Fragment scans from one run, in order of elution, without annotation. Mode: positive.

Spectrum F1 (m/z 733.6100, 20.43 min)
1) 184.029(100.0)
2) 185.042(25.0)
3) 186.075(8.2)
4) 715.591(18.2)

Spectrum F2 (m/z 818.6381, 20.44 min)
1) 184.016(34.7)
2) 689.808(4.1)
3) 758.626(6.8)
4) 759.531(40.4)
5) 760.602(100.0)

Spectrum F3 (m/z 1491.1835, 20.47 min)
1) 731.604(50.3)
2) 760.580(84.6)
3) 774.651(8.5)
4) 943.582(100.0)

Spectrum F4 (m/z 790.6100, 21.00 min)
1) 125.000(4.0)
2) 184.074(100.0)
3) 185.077(41.8)
4) 186.078(38.5)
5) 187.082(8.4)

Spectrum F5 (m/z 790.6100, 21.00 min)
1) 183.996(100.0)
2) 184.992(42.2)
3) 185.995(41.6)
4) 187.005(11.7)

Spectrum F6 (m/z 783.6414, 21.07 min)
1) 183.962(100.0)
2) 184.980(4.4)
3) 600.471(4.7)
4) 723.460(7.4)
5) 724.475(20.6)
6) 765.629(13.8)

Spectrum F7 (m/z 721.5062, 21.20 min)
1) 184.024(100.0)
2) 185.010(19.5)
3) 280.239(12.4)
4) 578.501(5.5)
5) 579.514(6.5)
6) 580.541(14.1)
7) 596.610(15.7)
8) 597.658(9.0)
9) 704.457(6.5)
10) 721.496(21.9)

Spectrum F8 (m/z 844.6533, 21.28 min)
1) 184.054(22.4)
2) 661.559(6.8)
3) 784.576(5.0)
4) 785.536(85.3)
5) 786.549(100.0)
6) 808.755(4.7)
7) 826.820(4.1)

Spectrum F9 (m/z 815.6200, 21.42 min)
1) 184.074(100.0)
2) 185.077(31.7)
3) 186.078(22.1)

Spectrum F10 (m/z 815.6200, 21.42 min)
1) 184.010(100.0)
2) 185.002(34.3)
3) 186.036(24.7)

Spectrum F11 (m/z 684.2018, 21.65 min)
1) 147.066(7.0)
2) 149.045(29.6)
3) 167.056(4.7)
4) 207.033(7.5)
5) 221.085(45.0)
6) 223.064(6.4)
7) 225.043(29.8)
8) 239.095(14.2)
9) 266.999(9.1)
10) 281.052(18.5)
11) 285.010(19.1)
12) 299.063(13.1)
13) 341.018(100.0)
14) 355.071(68.6)
15) 359.029(77.8)
16) 400.985(16.3)
17) 418.995(5.1)
18) 429.089(40.9)
19) 475.003(7.0)

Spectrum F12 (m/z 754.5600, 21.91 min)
1) 361.307(18.5)
2) 362.307(27.9)
3) 363.378(16.5)
4) 392.323(68.0)
5) 393.304(100.0)
6) 394.312(55.2)
7) 735.607(5.5)
8) 736.581(28.0)

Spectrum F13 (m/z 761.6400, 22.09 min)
1) 183.999(100.0)
2) 184.977(30.2)
3) 186.007(10.1)
4) 743.610(17.9)

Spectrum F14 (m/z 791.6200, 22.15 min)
1) 184.074(100.0)
2) 185.077(29.3)
3) 186.078(18.7)

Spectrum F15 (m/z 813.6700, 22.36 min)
1) 184.028(100.0)
2) 185.010(23.3)
3) 186.062(8.1)
4) 794.668(6.4)
5) 795.769(20.5)

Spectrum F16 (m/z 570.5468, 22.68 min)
1) 121.044(4.0)
2) 123.088(6.1)
3) 135.011(11.3)
4) 137.005(4.5)
5) 149.024(7.2)
6) 151.069(5.3)
7) 158.203(4.3)
8) 225.159(56.2)
9) 254.294(28.9)
10) 271.311(11.0)
11) 272.273(100.0)
12) 299.243(46.7)
13) 328.308(19.0)
14) 496.484(7.2)

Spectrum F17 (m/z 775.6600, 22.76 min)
1) 184.017(100.0)
2) 185.010(23.4)
3) 186.027(7.5)
4) 650.595(5.3)
5) 756.593(6.4)
6) 757.717(15.1)

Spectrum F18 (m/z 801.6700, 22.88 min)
1) 183.985(100.0)
2) 184.951(16.6)
3) 782.602(18.8)
4) 783.604(8.5)

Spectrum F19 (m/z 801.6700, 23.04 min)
1) 184.001(100.0)
2) 184.989(14.7)
3) 782.688(9.7)
4) 783.699(12.4)

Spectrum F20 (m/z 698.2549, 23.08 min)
1) 147.066(12.4)
2) 149.045(48.9)
3) 167.056(6.1)
4) 207.033(18.6)
5) 209.012(4.8)
6) 221.085(100.0)
7) 225.043(63.7)
8) 239.095(33.0)
9) 281.052(39.9)
10) 295.103(34.1)
11) 299.062(30.2)
12) 355.070(9.9)
13) 369.122(14.3)

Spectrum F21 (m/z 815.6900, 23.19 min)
1) 184.003(100.0)
2) 185.003(26.5)
3) 186.004(7.7)
4) 797.644(25.1)

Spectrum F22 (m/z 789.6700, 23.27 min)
1) 184.037(100.0)
2) 185.018(18.2)
3) 770.659(19.1)
4) 771.671(10.1)

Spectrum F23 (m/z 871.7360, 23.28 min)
1) 612.793(12.0)
2) 633.237(8.0)
3) 644.703(8.2)
4) 670.514(4.5)
5) 686.621(7.6)
6) 688.049(8.3)
7) 688.746(76.7)
8) 689.670(10.4)
9) 720.230(9.9)
10) 750.377(4.5)
11) 752.588(11.0)
12) 753.662(5.1)
13) 786.910(4.9)
14) 809.269(6.7)
15) 811.817(32.8)
16) 812.613(100.0)
17) 813.566(98.0)
18) 825.562(23.6)
19) 826.689(8.0)
20) 841.633(16.3)
21) 852.547(12.7)
22) 853.656(23.6)
23) 854.787(5.2)

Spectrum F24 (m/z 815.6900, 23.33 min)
1) 184.065(100.0)
2) 185.055(25.6)
3) 186.040(11.0)
4) 797.720(25.7)

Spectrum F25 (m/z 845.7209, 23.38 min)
1) 104.107(6.7)
2) 184.074(100.0)
3) 185.077(10.5)
4) 250.124(5.0)
5) 268.131(13.0)
6) 612.617(4.9)

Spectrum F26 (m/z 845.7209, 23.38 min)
1) 184.090(35.2)
2) 185.096(6.4)
3) 268.034(58.1)
4) 269.195(6.4)
5) 498.352(8.9)
6) 521.566(10.4)
7) 530.342(6.3)
8) 531.191(13.7)
9) 587.535(8.4)
10) 607.318(6.7)
11) 612.845(7.9)
12) 630.693(34.4)
13) 631.619(12.7)
14) 638.579(5.7)
15) 662.339(13.2)
16) 753.757(16.4)
17) 760.932(13.0)
18) 761.692(36.7)
19) 786.623(16.4)
20) 787.419(12.6)
21) 798.280(5.8)
22) 799.724(6.9)
23) 812.149(5.9)
24) 815.475(32.7)
25) 816.504(100.0)
26) 827.766(57.1)
27) 836.390(32.5)
28) 837.309(13.2)

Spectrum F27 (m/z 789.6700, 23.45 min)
1) 184.010(100.0)
2) 185.018(27.4)
3) 186.022(8.5)
4) 770.613(6.9)
5) 771.648(17.5)

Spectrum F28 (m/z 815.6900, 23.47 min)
1) 183.974(100.0)
2) 184.986(25.3)
3) 185.995(6.8)
4) 797.669(21.9)

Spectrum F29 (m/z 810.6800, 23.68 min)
1) 146.982(23.2)
2) 184.074(84.4)
3) 626.585(93.0)
4) 627.589(100.0)
5) 750.579(35.4)
6) 751.582(43.7)
7) 810.673(4.0)

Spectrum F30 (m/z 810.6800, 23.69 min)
1) 626.565(5.0)
2) 627.529(4.1)
3) 630.573(5.8)
4) 750.542(100.0)
5) 751.507(68.8)
6) 792.555(20.4)

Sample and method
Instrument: LTQ Velos ETD
Preparation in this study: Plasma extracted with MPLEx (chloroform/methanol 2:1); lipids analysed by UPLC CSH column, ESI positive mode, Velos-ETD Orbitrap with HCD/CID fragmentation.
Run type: pooled QC
Method: LC-MS/MS lipidomics, positive mode
Title: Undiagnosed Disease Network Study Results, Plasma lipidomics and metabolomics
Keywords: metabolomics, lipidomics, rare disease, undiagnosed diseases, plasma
